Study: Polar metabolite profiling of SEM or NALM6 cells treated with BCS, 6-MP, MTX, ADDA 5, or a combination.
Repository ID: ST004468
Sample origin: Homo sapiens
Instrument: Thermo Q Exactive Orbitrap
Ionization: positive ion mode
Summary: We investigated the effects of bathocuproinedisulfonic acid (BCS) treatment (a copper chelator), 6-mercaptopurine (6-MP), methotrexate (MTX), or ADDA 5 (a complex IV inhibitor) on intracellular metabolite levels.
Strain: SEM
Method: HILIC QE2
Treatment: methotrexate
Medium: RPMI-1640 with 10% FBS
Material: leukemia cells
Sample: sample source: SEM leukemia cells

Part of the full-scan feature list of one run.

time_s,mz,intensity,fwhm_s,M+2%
4,98.071,1.4e6,8,-
4,85.076,1.0e6,9,-
4,721.506,3.2e5,6,-
6,137.082,1.5e6,6,-
7,126.093,2.2e5,6,-
9,113.964,1.0e6,11,-
9,196.017,5.2e5,12,-
10,144.982,1.8e5,12,-
13,124.082,1.0e6,15,-
15,130.050,1.8e5,26,-
16,99.055,1.5e6,20,-
16,99.079,9.6e5,13,-
16,120.044,7.2e5,101,-
16,86.084,6.1e5,12,-
16,73.076,5.1e5,23,-
16,354.987,1.9e5,24,-
16,85.073,1.8e5,9,-
18,136.039,7.0e5,180,-
18,154.050,2.4e5,35,-
18,128.953,1.6e5,30,-
21,193.043,1.7e5,18,-
22,99.068,2.4e5,15,-
24,74.060,9.5e5,22,-
24,86.084,6.4e5,15,-
24,124.051,5.7e5,13,-
24,135.081,2.1e5,17,-
25,82.053,1.7e6,22,-
25,136.087,1.2e6,15,-
25,76.039,9.9e5,13,-
25,124.096,4.2e5,9,-
25,124.123,3.2e5,15,-
25,86.073,2.2e5,15,-
31,117.066,7.5e5,15,-
31,99.092,7.1e5,17,-
31,158.093,6.5e5,15,-
31,116.082,4.6e5,8,-
31,90.055,2.9e5,8,-
31,143.101,2.6e5,11,-
31,171.124,1.7e5,11,-
33,97.076,1.8e6,30,-
33,119.082,1.1e6,32,-
33,87.055,1.1e6,8,-
33,115.050,1.0e6,8,-
33,100.087,8.7e5,6,-
33,115.087,8.6e5,8,-
33,130.098,6.9e5,9,-
33,84.056,6.6e5,6,-
33,84.044,4.4e5,8,-
33,75.055,4.3e5,8,-
33,114.103,3.9e5,6,-
33,113.107,3.4e5,6,-
33,89.071,3.4e5,24,-
33,144.113,3.2e5,8,-
33,110.060,1.7e5,8,-
42,124.097,2.9e5,8,-
43,113.071,1.7e6,8,-
43,112.051,1.5e6,8,-
43,124.082,1.5e6,15,-
43,107.060,1.5e6,8,-
43,115.050,1.1e6,6,-
43,87.055,1.0e6,8,-
43,197.103,9.2e5,77,-
43,95.060,6.9e5,11,-
43,99.092,5.8e5,8,-
43,108.056,3.3e5,21,-
43,105.045,2.8e5,21,-
43,124.123,2.6e5,35,-
43,125.093,2.5e5,23,-
43,80.049,2.3e5,12,-
43,71.060,1.9e5,41,-
43,195.135,1.9e5,15,-
45,196.119,1.7e6,75,-
45,99.079,1.7e6,21,-
45,124.091,1.3e6,83,-
45,115.087,1.1e6,8,-
45,100.087,1.1e6,6,-
45,119.082,1.0e6,8,-
45,130.098,8.8e5,8,-
45,167.129,8.6e5,9,-
45,72.068,7.8e5,11,-
45,124.051,6.8e5,8,-
45,96.068,5.8e5,12,-
45,99.068,5.2e5,21,-
45,100.039,3.1e5,24,-
45,663.452,2.9e5,8,-
45,82.065,2.1e5,21,-
45,124.102,2.0e5,20,-
45,157.108,1.9e5,9,-
45,226.130,1.8e5,11,-
46,126.094,5.2e5,62,-
46,111.079,3.3e5,21,-
46,176.106,1.8e5,48,-
48,148.087,4.8e5,62,-
49,98.075,3.3e5,30,-
54,99.079,1.5e6,6,-
57,96.056,6.1e5,14,-
57,97.063,5.9e5,14,-
57,119.086,5.7e5,196,-
57,99.068,5.5e5,9,-
57,121.064,4.9e5,60,-
57,113.107,4.8e5,24,-
57,155.129,4.6e5,8,-
57,84.044,4.5e5,14,-
57,150.086,3.4e5,9,-
57,460.203,2.8e5,11,-
57,171.124,2.3e5,9,-
57,70.065,2.1e5,12,-
57,113.090,1.8e5,11,-
57,109.063,1.6e5,29,-
57,196.156,1.6e5,26,-
58,113.071,1.7e6,12,-
58,115.050,1.5e6,8,-
58,76.039,1.4e6,6,-
58,119.082,1.3e6,6,-
58,87.055,1.3e6,8,-
58,100.087,1.2e6,6,-
58,115.087,1.2e6,6,-
58,74.060,1.0e6,8,-
58,114.066,9.9e5,21,-
58,130.098,8.9e5,6,-
58,84.056,8.4e5,8,-
58,117.066,8.3e5,8,-
58,99.092,7.5e5,8,-
58,158.092,7.4e5,6,-
58,109.076,7.4e5,14,-
58,95.060,7.3e5,6,-
58,183.124,7.3e5,11,-
58,86.084,6.2e5,6,-
58,141.085,5.6e5,27,-
58,253.104,5.2e5,11,-
58,114.103,5.1e5,8,-
58,237.196,4.6e5,9,-
58,102.066,4.3e5,11,-
58,144.113,4.2e5,8,-
58,210.135,4.2e5,6,-
58,158.154,3.7e5,62,-
58,90.055,3.6e5,6,-
58,169.145,3.3e5,8,-
58,100.051,2.8e5,12,-
58,224.151,2.3e5,8,-
58,160.108,2.2e5,9,-
58,141.114,2.2e5,8,-
58,179.112,2.1e5,30,-
58,86.073,2.0e5,9,-
58,270.146,1.8e5,9,-
58,146.092,1.8e5,20,-
58,117.102,1.8e5,23,-
58,108.068,1.8e5,36,-
58,185.140,1.7e5,8,-
58,237.146,1.6e5,12,-
60,124.082,1.6e6,36,-
63,73.076,5.0e5,12,-
63,103.050,2.1e5,32,-
63,118.061,1.6e5,11,-
70,99.079,1.3e6,6,-
72,139.074,1.7e6,9,-
72,72.068,5.7e5,8,-
72,99.068,4.7e5,8,-
72,125.093,2.6e5,18,-
73,98.074,3.7e5,18,-
75,120.066,7.0e5,14,-
75,124.101,2.2e5,32,-
75,172.133,1.6e5,44,-
75,112.039,1.6e5,44,-
79,202.109,1.4e6,92,-
79,208.119,1.1e6,29,-
79,177.114,9.6e5,15,-
79,194.140,9.0e5,9,-
79,204.124,8.8e5,43,-
79,124.051,8.2e5,14,-
79,231.135,7.0e5,6,-
79,164.093,6.7e5,79,-
79,206.140,5.8e5,14,-
79,222.135,5.7e5,8,-
79,120.056,5.7e5,188,-
79,233.151,5.6e5,6,-
79,219.135,5.2e5,74,-
79,247.130,4.5e5,14,-
79,152.118,4.3e5,38,-
79,114.103,4.2e5,11,-
79,249.146,3.8e5,9,-
79,235.130,3.6e5,8,-
79,224.114,3.4e5,8,-
79,218.104,3.1e5,8,-
79,156.113,2.9e5,27,-
79,233.114,2.8e5,26,-
79,261.145,2.6e5,8,-
79,143.082,2.6e5,9,-
79,216.124,2.5e5,30,-
79,226.130,2.5e5,11,-
79,234.135,2.5e5,8,-
79,121.076,2.4e5,18,-
79,245.151,2.4e5,29,-
79,211.119,2.4e5,26,-
79,208.156,2.4e5,14,-
79,210.099,2.3e5,23,-
79,147.067,2.3e5,18,-
79,265.140,2.3e5,9,-
79,154.061,2.3e5,23,-
79,181.072,2.3e5,29,-
79,218.140,2.3e5,24,-
79,164.118,2.1e5,6,-
79,172.108,2.1e5,24,-
79,205.108,2.1e5,14,-
79,263.125,2.0e5,15,-
79,197.140,2.0e5,12,-
79,224.151,2.0e5,39,-
79,187.098,2.0e5,14,-
79,251.125,2.0e5,15,-
79,191.129,1.8e5,87,-
79,274.141,1.8e5,12,-
79,258.146,1.7e5,18,-
79,272.161,1.7e5,30,-
79,232.119,1.7e5,18,-
79,249.109,1.6e5,30,-
79,288.156,1.6e5,15,-
79,225.098,1.6e5,33,-
79,235.167,1.6e5,12,-
79,251.161,1.5e5,6,-
79,277.140,1.5e5,15,-
79,139.106,1.5e5,27,-
81,119.082,1.6e6,6,-
81,124.092,1.6e6,90,-
81,115.087,1.1e6,9,-
81,87.055,1.1e6,15,-
81,100.087,1.0e6,9,-
81,169.108,8.6e5,50,-
81,154.990,7.1e5,6,-
81,96.068,6.0e5,8,-
81,98.075,3.2e5,17,-
81,100.039,2.9e5,21,-
81,82.048,2.7e5,8,-
81,80.049,2.6e5,26,-
81,130.061,2.3e5,26,-
81,182.104,2.3e5,30,-
81,205.120,2.2e5,38,-
81,180.077,1.9e5,24,-
81,198.185,1.8e5,26,-
81,270.146,1.8e5,9,-
81,139.070,1.6e5,66,-
81,178.098,1.5e5,26,-
81,214.109,1.5e5,26,-
82,76.039,1.7e6,6,-
82,115.050,1.6e6,8,-
82,82.053,1.6e6,8,-
82,112.051,1.5e6,17,-
82,99.092,8.6e5,8,-
82,117.066,8.4e5,15,-
82,99.068,6.5e5,9,-
82,75.055,6.3e5,9,-
82,96.056,5.7e5,9,-
82,90.055,4.4e5,6,-
82,86.073,2.2e5,11,-
82,143.093,1.7e5,45,-
82,160.072,1.6e5,9,-
82,151.087,1.5e5,18,-
87,212.114,2.0e5,17,-
87,186.087,1.9e5,9,-
88,124.082,1.8e6,21,-
88,98.068,3.9e5,20,-
88,180.088,2.3e5,29,-
88,238.130,2.1e5,32,-
88,162.103,1.8e5,33,-
88,100.059,1.8e5,26,-
88,180.113,1.7e5,18,-
88,221.103,1.7e5,24,-
88,211.083,1.6e5,15,-
88,199.083,1.6e5,23,-
88,164.118,1.5e5,17,-
88,215.104,1.5e5,39,-
93,280.136,1.2e6,8,-
93,178.123,1.1e6,15,-
93,420.331,8.9e5,8,-
93,296.131,8.1e5,12,-
93,253.104,5.9e5,9,-
93,721.505,5.7e5,6,-
93,680.478,3.5e5,5,-
93,460.203,3.1e5,12,-
93,444.379,2.4e5,9,-
93,174.090,1.9e5,42,-
93,70.065,1.8e5,21,-
93,141.102,1.8e5,14,-
93,227.183,1.7e5,29,-
94,182.190,2.0e5,15,-
94,338.341,1.9e5,6,-
94,102.128,1.7e5,17,-
96,142.061,5.3e5,23,-
96,188.093,4.8e5,94,-
96,126.093,3.7e5,9,-
96,166.061,2.1e5,12,-
96,223.119,1.8e5,35,-
96,227.114,1.7e5,9,-
96,154.081,1.6e5,18,-
96,275.125,1.5e5,24,-
97,161.082,1.6e6,102,-
97,180.096,4.2e5,77,-
97,174.090,3.5e5,5,-
105,577.518,6.8e5,4,-
105,102.066,4.7e5,12,-
105,886.555,4.6e5,9,-
105,239.139,3.6e5,24,-
105,125.093,2.9e5,18,-
105,380.167,2.7e5,4,-
105,377.166,2.6e5,7,-
105,213.098,2.5e5,26,-
105,338.342,1.8e5,7,-
106,812.544,1.5e6,6,-
106,887.563,1.4e6,6,-
106,838.557,1.3e6,6,-
106,840.572,1.2e6,6,-
106,836.542,1.1e6,6,-
106,885.366,1.1e6,4,-
106,902.574,9.9e5,6,-
106,762.528,9.7e5,10,-
106,788.543,8.8e5,6,-
106,663.453,7.8e5,16,-
106,814.557,7.8e5,6,-
106,880.588,4.1e5,10,-
106,882.601,4.0e5,13,-
106,869.372,3.4e5,9,-
106,625.518,3.3e5,12,-
106,748.524,2.9e5,9,-
106,200.093,2.1e5,53,-
106,204.088,1.8e5,54,-
106,152.093,1.5e5,17,-
109,124.083,1.7e6,39,-
109,135.080,2.5e5,21,-
109,86.073,2.4e5,19,-
109,174.090,2.0e5,12,-
109,203.104,2.0e5,9,-
109,109.063,1.6e5,12,-
111,674.286,8.7e5,10,-
111,90.066,5.3e5,6,-
111,680.479,4.9e5,15,-
111,654.331,4.6e5,7,-
111,658.291,3.8e5,10,-
111,336.326,2.5e5,21,-
111,256.850,2.5e5,12,-
111,82.065,2.2e5,13,-
111,154.117,2.1e5,12,-
111,685.202,2.0e5,9,-
112,774.598,1.8e6,12,-
112,766.572,1.8e6,12,-
112,772.583,1.8e6,16,-
112,858.598,1.6e6,13,-
112,838.628,1.5e6,9,22
112,744.553,1.4e6,16,-
112,724.526,1.4e6,21,18
112,744.589,1.3e6,18,-
112,772.619,1.2e6,9,-
112,792.589,1.2e6,12,-
112,87.399,1.1e6,12,-
112,860.613,9.9e5,9,-
112,796.582,9.6e5,18,-
112,774.635,9.5e5,12,-
112,84.620,9.2e5,12,-
112,392.287,9.0e5,28,-
112,700.571,8.4e5,12,-
112,89.842,8.2e5,12,-
112,750.540,8.0e5,16,-
112,794.567,7.3e5,18,-
112,86.951,7.0e5,12,-
112,754.536,6.2e5,12,-
112,792.555,6.0e5,16,-
112,692.557,5.6e5,16,-
112,720.552,5.6e5,16,-
112,804.553,5.5e5,7,-
112,125.000,5.5e5,15,-
112,822.634,5.2e5,24,-
112,87.511,5.0e5,10,-
112,820.620,4.9e5,19,-
112,740.522,4.8e5,21,-
112,87.623,4.6e5,12,-
112,676.301,4.5e5,9,-
112,800.614,4.5e5,13,-
112,780.588,4.4e5,18,-
112,538.520,4.4e5,15,-
112,664.456,4.3e5,9,-
112,822.599,4.3e5,19,-
112,90.177,4.2e5,12,-
112,778.572,4.1e5,19,-
112,87.398,4.0e5,19,-
112,89.953,3.9e5,18,-
112,190.050,3.4e5,12,-
112,824.650,3.2e5,18,-
112,81.505,3.0e5,15,-
112,824.614,2.9e5,10,-
112,87.063,2.9e5,13,-
112,864.642,2.8e5,18,-
112,89.840,2.8e5,18,-
112,818.604,2.8e5,13,-
112,684.201,2.7e5,9,-
112,87.175,2.5e5,18,-
112,716.522,2.5e5,21,-
112,86.950,2.5e5,10,-
112,87.735,2.3e5,10,-
112,758.220,2.3e5,10,-
112,88.513,2.1e5,10,-
112,85.394,1.9e5,13,-
112,85.398,1.9e5,6,-
